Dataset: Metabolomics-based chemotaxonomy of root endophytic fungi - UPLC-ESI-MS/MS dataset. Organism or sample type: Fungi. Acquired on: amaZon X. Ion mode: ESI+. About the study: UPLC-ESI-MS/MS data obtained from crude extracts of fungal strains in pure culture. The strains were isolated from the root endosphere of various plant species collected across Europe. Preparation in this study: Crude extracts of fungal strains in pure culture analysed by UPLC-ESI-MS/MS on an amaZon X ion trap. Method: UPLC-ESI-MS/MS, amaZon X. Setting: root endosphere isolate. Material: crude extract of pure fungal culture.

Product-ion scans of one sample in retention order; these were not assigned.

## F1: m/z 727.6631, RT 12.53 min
210.119 <140>, 228.151 <81>
435.359 <31>, 455.305 <41>
569.295 <37>, 570.294 <25>
654.319 <30>, 682.363 <999>
683.339 <283>

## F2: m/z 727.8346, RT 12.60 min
210.131 <125>, 228.147 <58>
229.170 <25>, 435.311 <37>
453.277 <23>, 455.283 <43>
473.140 <25>, 569.269 <26>
654.399 <40>, 682.412 <999>
683.334 <288>, 684.226 <28>

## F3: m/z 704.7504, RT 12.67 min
232.112 <142>, 233.112 <24>
250.067 <39>, 364.183 <949>
365.191 <171>, 382.189 <95>
383.230 <22>, 477.257 <325>
478.242 <92>, 495.242 <36>
591.316 <999>, 592.306 <209>
593.332 <47>

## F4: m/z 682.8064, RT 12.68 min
200.051 <93>, 201.039 <46>
210.131 <999>, 211.116 <81>
212.185 <35>, 228.101 <719>
229.134 <80>, 282.233 <30>
342.222 <30>, 343.231 <25>
455.253 <295>, 456.206 <97>
569.293 <356>, 570.272 <113>
571.264 <21>, 654.320 <202>
655.295 <75>

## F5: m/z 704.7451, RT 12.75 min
232.120 <126>, 250.109 <36>
350.209 <35>, 364.215 <995>
365.185 <218>, 366.184 <29>
382.236 <78>, 383.176 <31>
477.272 <327>, 478.287 <85>
495.217 <21>, 591.286 <999>
592.274 <238>, 593.298 <48>

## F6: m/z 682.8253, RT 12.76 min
200.086 <96>, 210.136 <999>
211.134 <64>, 224.100 <28>
228.146 <462>, 229.142 <61>
322.966 <50>, 342.160 <21>
427.051 <20>, 455.241 <139>
456.221 <60>, 472.858 <33>
473.243 <27>, 569.316 <298>
570.314 <85>, 571.264 <33>
654.085 <33>, 654.352 <127>
655.378 <55>

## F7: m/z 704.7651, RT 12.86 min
232.107 <144>, 233.152 <30>
250.121 <42>, 350.235 <38>
364.201 <999>, 365.163 <233>
366.170 <39>, 378.116 <21>
382.208 <80>, 477.255 <380>
478.360 <75>, 577.365 <24>
591.266 <998>, 592.258 <243>
593.267 <29>

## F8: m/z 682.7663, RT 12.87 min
200.107 <72>, 210.108 <999>
211.049 <74>, 211.212 <22>
224.148 <37>, 228.129 <585>
229.140 <67>, 343.283 <20>
359.202 <22>, 455.251 <332>
456.248 <29>, 472.887 <46>
510.397 <30>, 569.282 <370>
570.324 <136>, 654.201 <63>
654.414 <100>, 655.338 <48>
655.489 <20>

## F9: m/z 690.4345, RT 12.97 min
210.122 <23>, 218.102 <32>
232.133 <101>, 350.176 <675>
351.134 <121>, 352.172 <24>
364.182 <379>, 365.190 <87>
366.204 <24>, 368.211 <84>
382.207 <37>, 463.251 <248>
464.259 <48>, 477.264 <115>
478.277 <27>, 491.231 <22>
577.287 <999>, 578.271 <209>
579.322 <44>, 682.353 <49>
687.294 <35>, 688.339 <84>

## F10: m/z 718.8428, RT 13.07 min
232.100 <119>, 246.109 <52>
247.086 <21>, 250.148 <23>
264.046 <31>, 350.157 <22>
364.176 <999>, 365.127 <222>
366.195 <37>, 378.222 <503>
379.170 <122>, 380.158 <21>
382.166 <63>, 396.236 <33>
477.242 <203>, 478.289 <29>
491.292 <368>, 492.276 <63>
509.344 <26>, 591.277 <585>
592.307 <122>, 593.287 <30>
605.341 <883>, 606.269 <186>
607.206 <47>, 674.459 <20>

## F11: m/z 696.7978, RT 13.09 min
200.171 <96>, 210.109 <999>
211.130 <147>, 214.123 <46>
224.151 <923>, 225.105 <80>
227.753 <35>, 228.113 <754>
229.151 <88>, 242.140 <367>
243.091 <46>, 246.149 <41>
278.210 <23>, 296.159 <38>
321.180 <37>, 341.709 <25>
342.253 <36>, 356.159 <49>
427.117 <23>, 455.063 <46>
455.298 <41>, 456.311 <25>
469.299 <255>, 470.243 <35>
473.153 <132>, 488.053 <34>
505.242 <29>, 569.323 <94>
583.318 <567>, 584.309 <153>
585.273 <24>, 667.437 <34>
668.329 <291>, 669.402 <147>
678.302 <69>, 690.304 <30>

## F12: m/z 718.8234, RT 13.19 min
210.093 <25>, 232.132 <105>
233.129 <28>, 246.142 <114>
250.123 <46>, 350.270 <34>
364.199 <999>, 365.190 <238>
366.204 <22>, 378.204 <621>
379.186 <115>, 380.243 <21>
382.191 <89>, 396.194 <44>
477.255 <138>, 491.297 <245>
492.247 <42>, 493.232 <26>
509.255 <33>, 591.297 <477>
592.270 <92>, 593.320 <20>
605.304 <924>, 606.290 <250>
607.230 <37>

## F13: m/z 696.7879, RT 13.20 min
200.085 <59>, 210.132 <731>
211.140 <110>, 213.905 <36>
215.078 <37>, 224.134 <999>
225.088 <89>, 228.117 <859>
229.153 <72>, 242.088 <385>
243.092 <53>, 245.995 <53>
296.044 <40>, 342.147 <124>
374.433 <23>, 441.259 <35>
448.129 <24>, 455.050 <30>
455.307 <191>, 456.291 <67>
469.286 <279>, 470.167 <39>
473.110 <49>, 487.156 <64>
554.326 <23>, 568.710 <23>
569.318 <339>, 570.319 <80>
583.336 <265>, 584.338 <199>
651.241 <26>, 667.852 <22>
668.379 <329>, 669.097 <29>
669.358 <48>, 678.361 <24>

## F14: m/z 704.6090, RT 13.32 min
210.114 <26>, 232.103 <119>
250.092 <57>, 350.210 <36>
364.169 <999>, 365.192 <170>
366.175 <32>, 382.213 <53>
433.256 <23>, 477.246 <270>
478.285 <109>, 495.310 <44>
591.271 <866>, 592.357 <205>
593.301 <27>, 669.388 <24>
670.375 <21>, 687.449 <28>
696.356 <142>, 697.307 <25>

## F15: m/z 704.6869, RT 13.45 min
232.101 <137>, 250.094 <35>
350.173 <34>, 364.181 <999>
365.205 <200>, 366.170 <23>
382.208 <58>, 383.198 <35>
477.267 <345>, 478.250 <99>
495.316 <26>, 591.304 <922>
592.269 <257>, 593.287 <47>
669.456 <69>, 670.416 <32>
696.392 <28>

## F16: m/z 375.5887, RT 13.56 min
109.068 <25>, 157.105 <140>
159.116 <37>, 181.085 <24>
183.173 <35>, 195.101 <126>
197.124 <83>, 199.157 <22>
207.133 <61>, 209.110 <149>
210.218 <36>, 211.109 <65>
221.145 <45>, 222.081 <20>
223.110 <355>, 224.143 <53>
225.052 <22>, 234.080 <41>
235.122 <141>, 237.156 <31>
249.145 <999>, 250.142 <357>
251.144 <890>, 252.145 <189>
263.126 <150>, 265.180 <26>
277.163 <176>, 278.164 <44>
291.201 <121>, 292.169 <24>
305.224 <115>, 306.281 <20>
319.174 <31>

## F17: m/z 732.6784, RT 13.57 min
232.127 <86>, 246.131 <174>
264.130 <57>, 341.296 <24>
364.194 <604>, 365.192 <118>
366.268 <24>, 378.213 <999>
379.257 <262>, 380.206 <48>
382.201 <50>, 396.205 <80>
491.274 <232>, 492.285 <83>
505.293 <135>, 506.207 <23>
509.351 <41>, 605.290 <925>
606.291 <210>, 607.272 <28>
617.296 <27>, 618.294 <48>
619.343 <389>, 620.320 <66>
712.441 <20>, 730.366 <29>

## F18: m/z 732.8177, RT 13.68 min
232.095 <51>, 246.137 <93>
247.169 <21>, 250.064 <27>
264.170 <38>, 364.203 <529>
365.224 <114>, 378.205 <999>
379.181 <169>, 380.262 <40>
382.195 <38>, 396.201 <66>
491.258 <248>, 492.269 <36>
505.292 <130>, 506.284 <26>
605.290 <886>, 606.263 <196>
607.265 <43>, 618.456 <25>
619.332 <427>, 620.293 <133>
621.336 <35>

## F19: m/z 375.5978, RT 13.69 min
157.104 <129>, 159.108 <34>
167.099 <29>, 182.913 <26>
185.072 <46>, 193.008 <33>
195.141 <85>, 197.108 <22>
199.096 <22>, 207.061 <35>
209.079 <130>, 210.068 <41>
211.108 <42>, 221.130 <75>
223.129 <263>, 224.120 <37>
225.223 <38>, 235.152 <88>
236.162 <29>, 237.101 <29>
249.172 <999>, 250.122 <412>
251.148 <725>, 252.139 <156>
263.100 <131>, 265.118 <22>
276.131 <29>, 277.099 <93>
279.150 <22>, 291.208 <155>
292.230 <36>, 293.188 <32>
305.192 <103>, 306.202 <37>
319.231 <32>, 360.230 <29>

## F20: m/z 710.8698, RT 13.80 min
210.127 <374>, 213.976 <60>
214.218 <28>, 224.129 <999>
225.158 <117>, 228.137 <243>
242.140 <463>, 243.168 <27>
356.192 <60>, 435.230 <33>
469.286 <142>, 483.311 <83>
487.203 <43>, 504.296 <119>
505.280 <81>, 583.302 <160>
584.290 <47>, 592.256 <38>
597.311 <101>, 598.381 <47>
607.400 <55>, 608.290 <35>
663.409 <219>, 664.400 <126>
676.306 <48>, 682.438 <139>
683.505 <37>, 690.333 <33>
691.418 <53>, 693.219 <69>
694.396 <36>, 695.308 <26>
704.405 <299>, 705.406 <664>
706.396 <262>, 707.454 <45>

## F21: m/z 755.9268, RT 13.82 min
210.179 <26>, 224.147 <176>
228.123 <27>, 242.153 <87>
410.173 <55>, 469.259 <20>
487.203 <41>, 538.856 <34>
539.855 <28>, 583.317 <42>
682.332 <29>, 683.325 <24>
710.401 <999>, 711.357 <291>
712.380 <43>, 735.462 <22>
736.531 <21>, 750.473 <23>

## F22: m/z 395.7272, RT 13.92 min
185.047 <29>, 199.117 <53>
209.142 <36>, 211.100 <34>
215.162 <46>, 223.101 <52>
227.122 <37>, 231.183 <30>
237.128 <43>, 241.126 <119>
251.168 <279>, 252.131 <82>
253.203 <95>, 255.094 <34>
265.138 <31>, 269.177 <412>
270.136 <86>, 271.177 <112>
279.166 <37>, 283.082 <30>
283.308 <39>, 293.196 <308>
294.201 <135>, 297.211 <42>
307.204 <190>, 308.184 <94>
311.179 <921>, 312.174 <238>
325.231 <189>, 335.240 <54>
336.257 <30>, 337.213 <65>
376.396 <30>, 377.274 <999>
378.269 <233>, 379.336 <51>

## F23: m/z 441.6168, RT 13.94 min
130.897 <35>, 133.096 <47>
145.079 <50>, 153.088 <35>
168.112 <57>, 173.014 <33>
175.106 <105>, 183.022 <32>
186.226 <35>, 205.142 <70>
212.177 <33>, 215.161 <57>
219.084 <61>, 231.168 <60>
233.199 <42>, 238.131 <40>
246.062 <33>, 259.198 <35>
263.928 <51>, 268.104 <87>
270.197 <38>, 281.130 <35>
298.224 <35>, 315.211 <41>
339.294 <35>, 342.176 <56>
343.090 <42>, 368.178 <39>
371.255 <33>, 377.022 <37>
405.382 <60>, 412.329 <38>
422.223 <85>, 423.288 <162>
424.296 <999>, 425.288 <229>

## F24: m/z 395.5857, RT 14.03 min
185.139 <49>, 197.128 <38>
199.129 <73>, 211.120 <46>
215.131 <47>, 227.129 <36>
237.157 <56>, 239.164 <38>
241.134 <43>, 251.170 <308>
252.157 <72>, 253.156 <81>
255.105 <43>, 257.195 <31>
265.179 <30>, 269.189 <287>
270.210 <56>, 271.183 <128>
272.227 <34>, 280.135 <28>
283.173 <76>, 293.196 <295>
294.190 <86>, 295.244 <35>
297.179 <71>, 299.187 <39>
307.199 <208>, 308.224 <38>
311.210 <999>, 312.209 <194>
321.188 <35>, 325.237 <144>
335.244 <94>, 337.268 <70>
377.317 <828>, 378.304 <246>

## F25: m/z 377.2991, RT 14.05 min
142.038 <48>, 157.096 <188>
159.110 <274>, 160.046 <42>
171.103 <280>, 173.047 <70>
183.126 <147>, 185.091 <108>
195.052 <96>, 197.075 <109>
199.124 <136>, 209.101 <60>
211.086 <78>, 213.244 <50>
223.156 <110>, 227.125 <75>
237.147 <65>, 239.072 <61>
249.138 <227>, 250.107 <87>
251.129 <606>, 252.163 <99>
253.182 <185>, 269.106 <137>
279.298 <46>, 283.237 <104>
284.218 <49>, 291.079 <70>
293.172 <999>, 294.242 <196>
297.171 <154>, 305.181 <72>
307.202 <215>, 309.263 <43>
321.317 <44>, 335.106 <55>

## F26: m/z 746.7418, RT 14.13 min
246.120 <229>, 247.160 <34>
264.152 <31>, 378.211 <999>
379.176 <193>, 392.261 <65>
396.150 <120>, 464.283 <23>
489.391 <26>, 505.232 <222>
506.216 <58>, 507.234 <26>
523.303 <28>, 541.112 <26>
619.318 <966>, 620.336 <168>
633.339 <31>, 634.425 <24>
702.346 <26>, 709.413 <21>
712.395 <22>

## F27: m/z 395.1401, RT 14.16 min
113.128 <46>, 149.025 <168>
150.021 <98>, 151.002 <51>
159.157 <35>, 167.002 <43>
167.966 <55>, 168.950 <41>
209.201 <30>, 215.181 <37>
227.104 <73>, 241.191 <49>
251.129 <82>, 260.914 <60>
261.997 <49>, 267.123 <118>
268.095 <84>, 269.196 <102>
279.055 <60>, 280.061 <97>
281.113 <999>, 282.164 <143>
283.210 <41>, 293.149 <182>
297.157 <46>, 307.200 <89>
309.232 <44>, 311.198 <277>
321.318 <33>, 323.269 <44>
325.293 <97>, 349.266 <33>
375.262 <292>, 376.250 <100>
377.324 <402>, 378.275 <48>

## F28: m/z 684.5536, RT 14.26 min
392.146 <24>, 406.258 <23>
410.157 <999>, 411.166 <227>
436.204 <233>, 437.269 <60>
452.200 <42>, 566.200 <35>
668.346 <23>

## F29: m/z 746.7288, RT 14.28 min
246.133 <127>, 247.191 <30>
264.117 <36>, 378.222 <999>
379.197 <199>, 380.189 <26>
396.257 <80>, 505.292 <241>
506.301 <79>, 523.246 <23>
619.335 <886>, 620.298 <248>
621.378 <33>

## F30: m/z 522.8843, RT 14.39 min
213.070 <22>, 255.107 <21>
270.282 <726>, 271.216 <98>
283.112 <37>, 296.210 <42>
297.252 <20>, 298.304 <999>
299.359 <186>, 300.243 <21>
350.089 <22>, 463.262 <36>
479.459 <22>

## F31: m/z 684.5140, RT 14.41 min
196.172 <25>, 210.115 <111>
228.143 <39>, 237.133 <21>
327.020 <21>, 329.192 <30>
382.143 <24>, 405.192 <26>
410.167 <999>, 411.177 <164>
436.212 <222>, 437.247 <46>
452.225 <31>, 478.146 <47>
508.261 <22>, 513.375 <29>
527.231 <31>, 569.351 <22>
598.292 <21>, 599.212 <39>
615.432 <113>, 616.535 <36>
640.346 <207>, 641.315 <32>
649.439 <24>, 650.356 <39>
652.304 <53>, 653.340 <28>
664.330 <42>, 665.308 <71>
666.185 <26>, 667.447 <32>
668.359 <136>

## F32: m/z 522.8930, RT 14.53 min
209.077 <45>, 239.112 <50>
255.061 <123>, 270.327 <601>
271.239 <48>, 283.088 <105>
292.929 <43>, 296.334 <100>
297.212 <204>, 298.317 <999>
299.355 <151>, 336.271 <50>
339.165 <47>, 365.074 <53>
367.284 <75>, 389.053 <50>
391.334 <45>, 393.147 <56>
405.179 <43>, 407.317 <55>
411.272 <66>, 425.240 <43>
444.272 <57>, 448.377 <88>
462.782 <104>, 463.260 <86>
465.401 <335>, 471.316 <74>
477.304 <98>, 483.196 <44>
486.866 <44>, 487.356 <54>
503.256 <101>, 504.178 <66>
504.411 <56>, 505.330 <56>

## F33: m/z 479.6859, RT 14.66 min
191.893 <26>, 197.047 <999>
198.002 <47>, 239.031 <65>
239.263 <74>, 240.178 <24>
246.907 <41>, 256.053 <28>
266.070 <86>, 268.147 <29>
280.970 <54>, 284.178 <30>
312.147 <28>, 321.096 <72>
322.084 <33>, 338.104 <49>
349.144 <105>, 354.114 <120>
355.153 <28>, 365.053 <53>
379.459 <50>, 404.334 <51>
414.303 <26>, 416.241 <24>
423.116 <47>, 433.338 <25>
434.773 <34>, 435.432 <60>
445.378 <39>, 457.184 <36>
460.299 <93>, 461.276 <81>
461.932 <48>, 462.153 <39>
463.376 <42>, 477.272 <38>

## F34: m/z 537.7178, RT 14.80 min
197.062 <141>, 213.062 <78>
255.119 <999>, 256.159 <138>
427.428 <22>, 491.377 <159>
492.352 <41>

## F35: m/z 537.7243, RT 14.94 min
197.016 <113>, 213.056 <95>
255.109 <999>, 256.084 <130>
441.277 <27>, 491.390 <27>
497.210 <136>, 519.409 <42>

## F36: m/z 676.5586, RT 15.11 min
218.089 <125>, 232.063 <79>
236.122 <33>, 336.161 <480>
337.232 <69>, 350.172 <670>
351.126 <143>, 353.186 <23>
354.151 <78>, 368.135 <47>
368.335 <23>, 449.217 <172>
463.287 <270>, 464.190 <57>
481.235 <32>, 504.244 <33>
519.258 <20>, 532.226 <20>
543.487 <22>, 549.216 <62>
563.281 <999>, 564.250 <247>
565.276 <54>, 585.312 <22>
631.327 <125>, 632.333 <55>
633.345 <35>, 641.017 <37>
642.143 <30>, 647.398 <34>
657.303 <93>, 658.284 <57>
674.455 <46>

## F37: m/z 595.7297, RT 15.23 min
255.147 <225>, 256.099 <42>
271.086 <155>, 313.159 <999>
314.217 <166>, 495.303 <24>
551.232 <29>, 577.240 <54>

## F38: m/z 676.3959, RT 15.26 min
218.080 <111>, 232.096 <58>
236.188 <20>, 250.075 <26>
336.121 <429>, 337.143 <141>
339.210 <22>, 350.150 <698>
351.128 <183>, 352.135 <31>
354.192 <68>, 368.210 <49>
369.171 <34>, 390.178 <21>
420.098 <22>, 449.209 <157>
450.241 <31>, 463.233 <229>
464.257 <78>, 481.272 <30>
505.238 <26>, 528.291 <21>
549.218 <48>, 550.208 <29>
563.222 <999>, 564.237 <254>
565.008 <21>, 565.262 <32>
611.245 <22>, 613.331 <31>
629.362 <41>, 631.298 <102>
632.350 <73>, 640.488 <33>
641.113 <25>, 657.360 <183>

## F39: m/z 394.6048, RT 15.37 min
134.109 <999>, 135.092 <104>
170.052 <38>, 181.110 <22>
199.088 <22>, 210.104 <28>
211.104 <45>, 227.105 <22>
249.088 <31>, 252.128 <44>
253.107 <27>, 267.118 <42>
268.139 <307>, 269.130 <169>
282.168 <77>, 283.276 <26>
308.233 <31>, 322.206 <254>
323.231 <423>, 324.236 <57>
335.163 <39>, 336.269 <32>
375.291 <54>

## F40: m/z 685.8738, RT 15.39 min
196.122 <392>, 252.053 <157>
303.241 <156>, 327.021 <146>
349.249 <292>, 444.209 <240>
445.210 <472>, 478.303 <141>
501.316 <158>, 515.352 <310>
537.617 <170>, 556.178 <210>
559.462 <164>, 573.272 <373>
598.272 <328>, 599.398 <297>
611.397 <226>, 613.272 <333>
615.464 <213>, 616.399 <291>
623.178 <175>, 639.148 <255>
639.946 <999>, 640.320 <943>
641.148 <152>, 641.363 <937>
642.309 <387>, 651.303 <153>
655.221 <293>, 660.877 <233>
665.331 <339>, 668.093 <715>
668.393 <945>, 669.298 <634>
683.547 <317>, 684.371 <340>
